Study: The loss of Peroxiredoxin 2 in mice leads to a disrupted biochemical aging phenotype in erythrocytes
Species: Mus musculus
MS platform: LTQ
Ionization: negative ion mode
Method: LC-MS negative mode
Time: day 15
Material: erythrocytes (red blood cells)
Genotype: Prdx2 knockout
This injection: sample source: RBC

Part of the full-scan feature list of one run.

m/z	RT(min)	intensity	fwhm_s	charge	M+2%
397.4	5.99	1.3e4	5	-	-
399.5	5.99	1.3e4	3	-	-
178.2	5.99	1.1e4	34	-	-
667.1	5.99	6.8e3	5	-	-
268.4	5.99	6.5e3	19	-	-
653.6	5.99	5.8e3	15	-	-
654.6	5.99	5.5e3	5	-	-
424.2	5.99	4.8e3	7	-	-
695.5	5.99	3.7e3	4	-	-
466.8	5.99	3.6e3	3	-	-
270.4	5.99	1.4e4	9	-	-
315.3	5.99	8.7e3	6	-	-
407.7	5.99	8.4e3	2	-	-
354.5	5.99	8.3e3	8	-	-
867.4	5.99	8.0e3	2	1	-
355.4	5.99	6.6e3	3	-	-
884.0	5.99	6.3e3	4	-	-
707.6	5.99	4.3e3	3	-	-
904.6	5.99	2.9e3	4	-	-
459.5	6.00	1.4e4	10	-	-
845.6	6.00	1.3e4	7	-	-
356.7	6.00	1.0e4	3	-	-
118.2	6.00	7.4e3	14	-	-
266.4	6.00	6.2e3	7	-	-
606.8	6.00	6.1e3	2	-	-
427.8	6.00	5.6e3	2	-	-
262.3	6.00	5.6e3	6	-	-
929.1	6.00	3.6e3	4	-	-
678.7	6.00	3.3e3	5	-	-
675.8	6.00	2.9e3	3	-	-
838.7	6.00	2.4e3	3	-	-
872.5	6.01	7.3e3	4	-	-
258.3	6.01	6.9e3	12	-	-
732.4	6.01	5.5e3	7	-	-
733.8	6.01	5.4e3	3	-	-
583.2	6.01	4.2e3	4	-	-
802.6	6.01	3.6e3	6	-	-
180.1	6.01	1.2e4	32	-	-
314.3	6.01	9.9e3	8	-	-
258.8	6.01	9.5e3	4	-	-
540.2	6.01	8.5e3	4	-	-
734.7	6.01	6.5e3	8	-	-
691.8	6.01	6.3e3	3	-	-
385.2	6.01	6.0e3	3	-	-
693.5	6.01	5.2e3	2	-	-
363.3	6.01	5.1e3	8	-	-
392.1	6.01	4.6e3	4	-	-
430.5	6.01	4.4e3	8	-	-
700.4	6.01	4.3e3	6	-	-
598.1	6.01	4.0e3	2	-	-
752.5	6.01	2.1e3	3	-	-
500.0	6.02	1.4e4	2	1	-
475.5	6.02	1.2e4	3	-	-
343.3	6.02	1.2e4	18	-	-
810.5	6.02	8.3e3	8	-	-
204.2	6.02	8.2e3	4	-	-
638.7	6.02	7.6e3	9	-	-
849.4	6.02	7.6e3	7	-	-
464.5	6.02	7.5e3	17	-	-
307.3	6.02	7.1e3	5	-	-
890.1	6.02	6.9e3	4	-	-
456.6	6.02	6.2e3	4	-	-
637.5	6.02	5.6e3	3	-	-
370.7	6.02	5.6e3	5	-	-
610.6	6.02	5.4e3	4	-	-
308.8	6.02	4.7e3	4	-	-
520.5	6.02	4.6e3	8	-	-
485.6	6.02	4.4e3	4	-	-
715.6	6.02	3.4e3	3	-	-
506.6	6.03	8.6e3	18	-	-
616.6	6.03	6.6e3	4	-	-
380.4	6.03	5.6e3	3	-	-
512.4	6.03	4.8e3	3	-	-
716.5	6.03	4.4e3	4	-	-
463.8	6.03	5.7e3	2	-	-
805.4	6.03	5.3e3	2	-	-
393.0	6.03	5.0e3	3	-	-
751.5	6.03	4.8e3	12	-	-
469.3	6.03	3.7e3	5	-	-
335.5	6.03	3.6e3	12	-	-
607.5	6.03	3.4e3	4	-	-
794.1	6.04	1.1e4	8	-	-
441.7	6.04	7.5e3	5	-	-
310.5	6.04	6.4e3	11	-	-
632.5	6.04	5.4e3	8	-	-
240.1	6.04	5.3e3	3	-	-
437.2	6.04	5.0e3	4	-	-
238.3	6.04	4.4e3	3	-	-
772.7	6.04	4.1e3	4	-	-
289.3	6.04	3.6e3	6	-	-
611.6	6.04	3.1e3	3	-	-
738.6	6.04	2.9e3	3	-	-
814.6	6.04	2.6e3	3	-	-
111.3	6.05	1.3e4	3	-	-
326.5	6.05	9.6e3	12	-	-
720.6	6.05	6.5e3	7	-	-
644.8	6.05	6.1e3	7	-	-
871.4	6.05	5.6e3	6	-	-
680.2	6.05	4.9e3	4	-	-
393.4	6.05	4.4e3	4	-	-
